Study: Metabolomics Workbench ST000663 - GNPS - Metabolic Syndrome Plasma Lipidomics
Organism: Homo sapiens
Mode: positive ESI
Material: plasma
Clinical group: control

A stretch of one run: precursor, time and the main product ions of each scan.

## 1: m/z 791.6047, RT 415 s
184.072 14
185.077 6
186.078 8
187.079 3
502.333 1
605.538 5
606.548 24
651.524 3
786.578 2
789.611 3
791.606 100

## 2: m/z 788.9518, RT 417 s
125.000 5
184.073 100
185.076 48
186.078 21
786.063 11

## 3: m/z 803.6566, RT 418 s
184.073 29
185.077 1
387.285 1
388.290 1
451.323 1
744.585 1
745.586 5
785.651 2
786.589 13
803.648 100

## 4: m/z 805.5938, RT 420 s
184.072 100
185.080 6
502.314 4
502.331 11
506.354 19
603.532 17
746.593 4
747.593 31
747.614 83
786.597 63
789.587 14
796.566 5
798.587 5

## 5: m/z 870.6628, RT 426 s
184.072 13
812.611 100
870.653 20

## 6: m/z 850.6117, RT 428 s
184.073 100
355.067 13
359.031 4
371.099 3
762.604 7
763.590 68
763.612 24
763.640 13
768.605 7
790.468 3
790.489 37
790.519 33
791.456 8
791.494 26
820.613 5
834.606 7
847.809 5

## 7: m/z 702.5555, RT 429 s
266.282 4
279.266 4
313.271 14
339.287 100
364.257 39
390.273 6
462.293 5
561.516 28
684.523 4

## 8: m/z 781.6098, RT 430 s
184.072 3
492.339 1
579.523 1
598.549 11
722.538 22
759.622 1
762.598 3
781.608 100

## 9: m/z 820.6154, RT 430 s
184.072 21
762.591 13
820.611 100

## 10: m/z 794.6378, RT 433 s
184.072 91
526.324 4
653.544 100
735.526 7

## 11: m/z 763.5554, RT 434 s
184.073 100
185.076 13

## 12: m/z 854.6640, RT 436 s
184.073 15
753.574 3
794.609 7
796.613 100
